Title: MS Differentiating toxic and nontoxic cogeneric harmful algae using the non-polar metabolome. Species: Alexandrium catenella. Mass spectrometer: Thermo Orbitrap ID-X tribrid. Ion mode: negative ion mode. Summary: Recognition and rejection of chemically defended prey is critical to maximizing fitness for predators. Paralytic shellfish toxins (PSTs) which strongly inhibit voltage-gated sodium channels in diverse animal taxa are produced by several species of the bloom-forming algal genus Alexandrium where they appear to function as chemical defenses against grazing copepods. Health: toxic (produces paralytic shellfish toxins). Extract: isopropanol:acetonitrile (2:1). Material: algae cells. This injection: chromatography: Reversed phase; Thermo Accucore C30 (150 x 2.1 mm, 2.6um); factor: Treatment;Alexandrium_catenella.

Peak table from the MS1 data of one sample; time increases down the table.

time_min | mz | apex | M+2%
3.24 | 565.520 | 1.1e5 | -
3.24 | 505.333 | 1.0e5 | -
3.24 | 1803.160 | 9.5e4 | -
3.24 | 1030.573 | 8.3e4 | -
3.25 | 1490.075 | 2.0e5 | 51
3.25 | 837.516 | 1.7e5 | 22
3.25 | 772.558 | 1.7e5 | -
3.25 | 856.557 | 9.6e4 | -
3.26 | 819.537 | 8.6e4 | -
3.27 | 644.474 | 4.9e5 | 9
3.27 | 833.553 | 1.5e5 | -
3.27 | 1703.129 | 9.8e4 | -
3.28 | 1390.043 | 2.5e5 | 44
3.28 | 1416.040 | 9.6e4 | -
3.29 | 625.516 | 2.6e5 | -
3.29 | 756.542 | 2.6e5 | -
3.29 | 772.491 | 1.9e5 | -
3.29 | 1579.105 | 8.7e4 | -
3.29 | 790.548 | 3.7e5 | -
3.29 | 757.530 | 1.1e5 | -
3.30 | 809.963 | 1.2e5 | -
3.30 | 823.244 | 1.1e5 | -
3.30 | 756.520 | 9.4e4 | -
3.30 | 411.384 | 8.1e4 | -
3.30 | 1639.095 | 8.0e4 | -
3.31 | 811.465 | 2.0e5 | -
3.31 | 173.435 | 1.4e5 | -
3.31 | 688.456 | 9.7e4 | -
3.31 | 834.557 | 8.8e4 | -
3.31 | 1488.097 | 8.6e4 | -
3.31 | 791.479 | 7.8e4 | -
3.32 | 1561.049 | 1.2e5 | 57
3.32 | 1422.993 | 7.9e4 | -
3.33 | 718.474 | 1.9e5 | -
3.33 | 803.544 | 1.5e5 | -
3.33 | 860.590 | 1.0e5 | -
3.33 | 849.549 | 1.0e5 | -
3.33 | 760.558 | 1.0e5 | -
3.33 | 695.433 | 9.3e4 | -
3.34 | 549.433 | 3.4e5 | -
3.34 | 623.464 | 2.3e5 | -
3.34 | 757.536 | 1.1e5 | -
3.34 | 1656.118 | 1.1e5 | 93
3.34 | 641.418 | 1.0e5 | -
3.34 | 209.004 | 9.8e4 | -
3.34 | 337.029 | 9.4e4 | -
3.34 | 1694.128 | 9.1e4 | -
3.34 | 985.519 | 7.8e4 | -
3.35 | 646.490 | 4.7e5 | -
3.35 | 680.511 | 4.4e5 | 10
3.35 | 767.495 | 3.7e5 | 15
3.35 | 952.539 | 1.2e5 | -
3.35 | 1307.701 | 9.5e4 | -
3.35 | 930.543 | 9.3e4 | -
3.36 | 717.471 | 4.8e5 | -
3.36 | 843.526 | 2.9e5 | 20
3.36 | 273.017 | 1.0e5 | -
3.37 | 1559.065 | 1.8e5 | 52
3.37 | 419.032 | 1.1e5 | -
3.37 | 204.989 | 9.7e4 | -
3.37 | 519.027 | 8.8e4 | -
3.37 | 383.014 | 8.0e4 | -
3.37 | 893.519 | 7.8e4 | -
3.38 | 625.422 | 2.4e5 | -
3.38 | 667.479 | 1.9e5 | -
3.38 | 259.002 | 1.3e5 | -
3.38 | 358.994 | 1.0e5 | -
3.38 | 515.426 | 9.8e4 | -
3.38 | 194.988 | 8.9e4 | -
3.38 | 368.999 | 8.3e4 | -
3.38 | 874.605 | 7.9e4 | -
3.39 | 1001.514 | 3.3e5 | 17
3.39 | 791.543 | 1.7e5 | -
3.39 | 1576.008 | 1.5e5 | -
3.39 | 822.529 | 1.2e5 | -
3.39 | 226.995 | 1.1e5 | -
3.39 | 734.498 | 9.3e4 | -
3.39 | 909.556 | 9.0e4 | -
3.39 | 794.542 | 8.2e4 | -
3.39 | 587.013 | 8.2e4 | -
3.39 | 601.029 | 8.1e4 | -
3.39 | 218.989 | 7.9e4 | -
3.39 | 513.020 | 7.8e4 | -
3.40 | 855.488 | 4.8e5 | 15
3.40 | 1183.909 | 4.2e5 | 29
3.40 | 568.494 | 1.7e5 | -
3.40 | 156.981 | 1.4e5 | -
3.40 | 724.573 | 1.1e5 | -
3.40 | 440.998 | 8.8e4 | -
3.40 | 1624.050 | 8.4e4 | -
3.40 | 327.233 | 8.3e4 | -
3.40 | 1095.633 | 8.2e4 | -
3.40 | 569.022 | 8.1e4 | -
3.40 | 1049.567 | 8.1e4 | -
3.40 | 923.475 | 7.8e4 | -
3.41 | 159.975 | 3.7e5 | -
3.41 | 687.469 | 3.0e5 | -
3.41 | 293.176 | 1.9e5 | -
3.41 | 1009.588 | 1.8e5 | -
3.41 | 847.569 | 1.6e5 | -
3.41 | 510.398 | 1.6e5 | -
3.41 | 790.527 | 1.1e5 | -
3.41 | 194.989 | 1.1e5 | -
3.41 | 993.664 | 1.1e5 | -
3.41 | 831.538 | 1.1e5 | -
3.41 | 825.593 | 8.9e4 | -
3.41 | 242.987 | 8.5e4 | -
3.41 | 465.018 | 8.3e4 | -
3.41 | 553.390 | 8.2e4 | -
3.41 | 1016.551 | 8.2e4 | -
3.41 | 458.397 | 4.1e5 | -
3.41 | 651.484 | 3.3e5 | -
3.41 | 1006.578 | 2.2e5 | -
3.41 | 846.538 | 1.8e5 | -
3.41 | 579.416 | 1.6e5 | -
3.41 | 798.574 | 1.4e5 | -
3.41 | 793.511 | 1.3e5 | -
3.41 | 623.435 | 1.0e5 | -
3.41 | 501.036 | 9.1e4 | -
3.41 | 573.419 | 8.3e4 | -
3.41 | 268.986 | 8.1e4 | -
3.41 | 236.996 | 8.1e4 | -
3.42 | 949.535 | 3.4e5 | -
3.42 | 595.505 | 3.4e5 | -
3.42 | 792.563 | 3.1e5 | -
3.42 | 533.389 | 1.6e5 | -
3.42 | 861.585 | 1.5e5 | -
3.42 | 871.519 | 1.2e5 | -
3.42 | 824.590 | 9.0e4 | -
3.42 | 250.995 | 8.9e4 | -
3.42 | 319.002 | 8.7e4 | -
3.42 | 597.017 | 8.1e4 | -
3.42 | 351.008 | 7.9e4 | -
3.43 | 654.487 | 1.9e5 | -
3.43 | 778.493 | 1.6e5 | -
3.43 | 341.004 | 1.5e5 | -
3.43 | 956.596 | 1.5e5 | -
3.43 | 822.537 | 1.4e5 | -
3.43 | 1010.591 | 1.2e5 | -
3.43 | 878.600 | 1.1e5 | -
3.43 | 614.446 | 1.1e5 | -
3.43 | 385.010 | 9.0e4 | -
3.43 | 965.565 | 8.6e4 | -
3.43 | 1007.596 | 8.5e4 | -
3.43 | 795.467 | 8.0e4 | -
3.43 | 565.520 | 7.9e4 | -
3.44 | 813.516 | 4.4e5 | -
3.44 | 507.479 | 2.6e5 | -
3.44 | 792.527 | 2.4e5 | -
3.44 | 1003.564 | 1.7e5 | -
3.44 | 769.562 | 1.3e5 | -
3.44 | 1193.719 | 1.1e5 | -
3.44 | 868.595 | 1.1e5 | -
3.44 | 401.005 | 7.9e4 | -
3.45 | 195.811 | 4.7e5 | -
3.45 | 821.554 | 2.6e5 | 26
3.45 | 819.538 | 2.0e5 | -
3.45 | 1537.050 | 1.6e5 | -
3.45 | 1539.059 | 1.5e5 | -
3.45 | 1079.287 | 1.4e5 | -
3.45 | 760.514 | 1.1e5 | -
3.45 | 168.836 | 9.0e4 | -
3.46 | 1161.892 | 4.4e5 | 24
3.47 | 835.569 | 2.6e5 | -
3.47 | 1614.029 | 1.5e5 | -
3.47 | 763.466 | 8.3e4 | -
3.48 | 748.514 | 4.5e5 | -
3.48 | 869.516 | 3.4e5 | -
3.48 | 812.485 | 1.1e5 | -
3.48 | 191.498 | 8.8e4 | -
3.49 | 771.546 | 2.7e5 | -
3.49 | 759.491 | 2.7e5 | -
3.49 | 809.490 | 2.5e5 | -
3.49 | 1505.005 | 1.6e5 | -
3.49 | 1145.682 | 1.6e5 | -
3.49 | 967.672 | 1.5e5 | -
3.49 | 913.513 | 1.3e5 | -
3.49 | 760.482 | 1.1e5 | -
3.49 | 772.559 | 1.1e5 | -
3.49 | 777.250 | 1.1e5 | -
3.49 | 718.499 | 9.7e4 | -
3.49 | 753.981 | 9.6e4 | -
3.50 | 724.574 | 2.2e5 | -
3.50 | 1538.052 | 1.7e5 | -
3.50 | 836.573 | 1.4e5 | -
3.51 | 1732.039 | 2.4e5 | 59
3.51 | 877.579 | 2.1e5 | -
3.51 | 1553.956 | 1.7e5 | -
3.51 | 1653.989 | 1.3e5 | -
3.51 | 1445.060 | 1.2e5 | -
3.51 | 600.466 | 1.1e5 | -
3.52 | 813.481 | 4.5e5 | -
3.52 | 173.435 | 2.7e5 | -
3.52 | 1513.996 | 2.2e5 | 63
3.52 | 966.668 | 2.0e5 | -
3.52 | 730.476 | 1.1e5 | -
3.53 | 1027.566 | 4.5e5 | 23
3.53 | 999.498 | 4.5e5 | -
3.53 | 933.502 | 3.2e5 | -
3.53 | 1366.976 | 2.2e5 | 49
3.53 | 1191.773 | 1.4e5 | -
3.53 | 1558.992 | 1.1e5 | -
3.53 | 1595.091 | 8.9e4 | -
3.53 | 819.527 | 3.2e5 | 15
3.53 | 1237.779 | 2.0e5 | -
3.53 | 1504.003 | 2.0e5 | -
3.53 | 225.008 | 1.8e5 | -
3.53 | 851.564 | 1.4e5 | -
3.53 | 754.548 | 9.3e4 | -
3.54 | 1842.135 | 2.1e5 | 78
3.54 | 737.405 | 1.8e5 | -
3.54 | 717.495 | 1.7e5 | -
3.54 | 231.932 | 1.6e5 | -
3.54 | 774.529 | 1.5e5 | -
3.54 | 549.433 | 1.2e5 | -
3.54 | 431.015 | 1.1e5 | -
3.54 | 1725.134 | 1.1e5 | -
3.54 | 1942.164 | 8.0e4 | -
3.55 | 1625.101 | 2.7e5 | -
3.55 | 751.473 | 1.7e5 | -
3.55 | 355.321 | 8.5e4 | -
3.55 | 1628.111 | 8.1e4 | -
3.56 | 891.530 | 3.2e5 | -
3.56 | 467.422 | 1.8e5 | -
3.56 | 1189.636 | 1.3e5 | 38
3.56 | 666.495 | 1.0e5 | -
3.56 | 744.514 | 9.7e4 | -
3.56 | 1651.117 | 9.4e4 | -
3.56 | 1495.058 | 8.8e4 | -
3.56 | 536.433 | 8.3e4 | -
3.57 | 869.542 | 3.4e5 | 18
3.57 | 1981.267 | 2.0e5 | 75
3.57 | 933.580 | 8.0e4 | -
3.58 | 874.536 | 3.7e5 | -
3.58 | 894.587 | 2.2e5 | 39
3.58 | 1764.235 | 2.0e5 | 73
3.58 | 1010.658 | 1.2e5 | -
3.59 | 972.603 | 3.0e5 | -
3.59 | 1634.192 | 2.9e5 | 55
3.59 | 970.611 | 9.4e4 | -
3.59 | 1851.225 | 9.2e4 | -
3.59 | 1075.639 | 8.5e4 | -
3.59 | 241.011 | 8.4e4 | -
3.59 | 700.493 | 8.1e4 | -
3.59 | 313.079 | 7.9e4 | -
3.60 | 766.524 | 2.1e5 | -
3.60 | 1504.151 | 1.4e5 | -
3.60 | 764.545 | 1.3e5 | -
3.61 | 842.561 | 2.4e5 | -
3.61 | 1741.137 | 1.3e5 | 62
3.62 | 1611.096 | 1.8e5 | 45
3.62 | 1656.178 | 9.6e4 | -
3.62 | 821.589 | 8.4e4 | -
3.63 | 949.506 | 2.9e5 | -
3.63 | 817.514 | 2.7e5 | -
3.63 | 1526.135 | 1.6e5 | -
3.63 | 930.632 | 1.6e5 | -
3.63 | 905.544 | 1.5e5 | -
3.63 | 759.482 | 1.2e5 | -
3.63 | 499.431 | 8.4e4 | -
3.63 | 399.008 | 8.0e4 | -
3.64 | 1149.735 | 4.6e5 | 23
3.64 | 983.503 | 4.5e5 | 19
3.64 | 837.498 | 3.3e5 | -
3.64 | 804.584 | 1.5e5 | -
3.64 | 701.500 | 1.2e5 | -
3.64 | 538.349 | 1.2e5 | -
3.64 | 883.488 | 1.0e5 | -
3.65 | 999.498 | 2.3e5 | 24
3.65 | 1633.080 | 2.3e5 | 57
3.65 | 806.542 | 2.0e5 | 24
3.65 | 1548.119 | 1.6e5 | 48
3.65 | 813.548 | 1.6e5 | -
3.65 | 661.464 | 1.3e5 | -
3.65 | 949.534 | 9.9e4 | -
3.65 | 777.489 | 2.1e5 | -
3.65 | 696.542 | 1.7e5 | -
3.65 | 1265.983 | 1.3e5 | -
3.65 | 853.569 | 1.1e5 | -
3.66 | 833.554 | 3.7e5 | -
3.66 | 702.472 | 1.8e5 | -
3.66 | 662.500 | 1.6e5 | -
3.66 | 818.506 | 9.9e4 | -
3.66 | 917.545 | 9.7e4 | -
3.66 | 793.436 | 8.8e4 | -
3.66 | 1466.973 | 8.5e4 | -
3.67 | 660.461 | 3.7e5 | -
3.67 | 433.263 | 1.7e5 | -
3.67 | 826.533 | 1.2e5 | -
3.67 | 907.535 | 7.9e4 | -
3.67 | 923.097 | 7.8e4 | -
3.68 | 709.501 | 4.3e5 | -
3.68 | 835.569 | 3.9e5 | 22
3.68 | 958.611 | 2.6e5 | -
3.68 | 455.422 | 2.0e5 | -
3.68 | 743.511 | 1.8e5 | -
3.68 | 1045.576 | 1.7e5 | -
3.68 | 727.516 | 1.4e5 | -
3.68 | 337.029 | 9.8e4 | -
3.68 | 1327.689 | 9.7e4 | -
3.68 | 417.017 | 8.8e4 | -
3.68 | 605.334 | 8.7e4 | -
3.69 | 931.523 | 3.3e5 | -
3.69 | 723.465 | 2.3e5 | -
3.69 | 345.104 | 2.1e5 | -
3.69 | 778.493 | 1.3e5 | -
3.69 | 483.009 | 9.1e4 | -
3.69 | 537.018 | 8.8e4 | -
3.69 | 1361.919 | 8.6e4 | -
3.69 | 779.543 | 7.8e4 | -
3.70 | 849.585 | 5.0e5 | 17
3.70 | 299.099 | 3.8e5 | -
3.70 | 806.498 | 2.6e5 | -
3.70 | 1093.303 | 2.1e5 | -
3.70 | 821.482 | 2.1e5 | 79
3.70 | 664.516 | 2.0e5 | -
3.70 | 847.569 | 1.9e5 | -
3.70 | 770.498 | 1.6e5 | -
3.70 | 562.447 | 1.6e5 | -
3.70 | 913.498 | 1.4e5 | -
3.70 | 794.542 | 1.4e5 | -
3.70 | 823.569 | 1.3e5 | -
3.70 | 1051.583 | 9.4e4 | -
3.70 | 720.448 | 8.8e4 | -
3.71 | 746.469 | 3.7e5 | -
3.71 | 811.498 | 2.5e5 | -
3.71 | 693.429 | 2.4e5 | 38
3.71 | 815.453 | 2.3e5 | -
3.71 | 1239.652 | 2.2e5 | -
3.71 | 293.176 | 2.2e5 | -
3.71 | 879.595 | 2.1e5 | -
3.71 | 897.589 | 1.8e5 | -
3.71 | 479.091 | 1.1e5 | -
3.71 | 226.995 | 9.3e4 | -
3.71 | 419.032 | 9.3e4 | -
3.71 | 341.145 | 8.0e4 | -
3.72 | 746.506 | 2.1e5 | -
3.72 | 582.474 | 1.8e5 | -
3.72 | 159.975 | 1.4e5 | -
3.72 | 1013.514 | 1.3e5 | -
3.72 | 608.246 | 1.3e5 | -
3.72 | 686.476 | 1.2e5 | -
3.72 | 695.526 | 1.1e5 | -
3.72 | 626.482 | 1.1e5 | -
3.72 | 451.039 | 1.0e5 | -
3.72 | 513.465 | 9.6e4 | -
3.72 | 174.956 | 8.4e4 | -
3.72 | 283.001 | 8.2e4 | -
3.72 | 401.005 | 8.0e4 | -
3.73 | 887.562 | 1.6e5 | -
3.73 | 861.499 | 1.4e5 | -
3.73 | 841.548 | 1.4e5 | -
3.73 | 933.539 | 1.2e5 | -
3.73 | 991.604 | 1.1e5 | 61
3.73 | 863.600 | 1.0e5 | -
3.73 | 565.360 | 9.1e4 | -
3.73 | 969.507 | 8.9e4 | -
3.73 | 696.451 | 8.6e4 | -
3.73 | 1161.636 | 8.5e4 | -
3.74 | 715.500 | 1.6e5 | -
3.74 | 903.596 | 1.2e5 | -
3.74 | 789.534 | 9.0e4 | -
3.74 | 247.000 | 8.3e4 | -
3.74 | 170.987 | 8.1e4 | -
3.74 | 218.989 | 7.9e4 | -
3.75 | 1009.611 | 3.6e5 | -
3.75 | 815.532 | 2.8e5 | 103
3.75 | 842.579 | 2.0e5 | -
3.75 | 373.010 | 1.9e5 | -
3.75 | 809.498 | 1.7e5 | -
3.75 | 787.470 | 1.2e5 | -
3.75 | 906.632 | 1.0e5 | -
3.76 | 719.483 | 4.7e5 | -
3.76 | 1071.633 | 3.6e5 | -
3.76 | 887.514 | 2.6e5 | -
3.76 | 1043.561 | 2.2e5 | -
3.76 | 933.504 | 1.5e5 | -
3.76 | 1027.566 | 1.2e5 | -
3.76 | 902.637 | 1.2e5 | -
3.76 | 499.380 | 8.5e4 | -
3.77 | 1027.583 | 5.0e5 | 19
3.77 | 1303.999 | 3.2e5 | 41
3.77 | 635.453 | 2.8e5 | -
3.77 | 1566.093 | 2.7e5 | 54
3.77 | 949.567 | 2.3e5 | -
3.77 | 714.491 | 2.2e5 | -
3.77 | 794.488 | 1.8e5 | -
3.77 | 231.932 | 9.7e4 | -
3.77 | 901.549 | 8.9e4 | -
3.77 | 648.461 | 8.7e4 | -
3.77 | 435.007 | 8.5e4 | -
3.77 | 765.516 | 3.5e5 | 17
3.77 | 748.498 | 1.8e5 | -
3.77 | 698.461 | 1.7e5 | -
3.77 | 699.465 | 1.5e5 | -
3.77 | 744.451 | 1.5e5 | -
3.77 | 1031.635 | 1.2e5 | -
3.77 | 670.482 | 1.1e5 | -
3.78 | 830.535 | 1.8e5 | -
3.78 | 341.004 | 1.4e5 | -
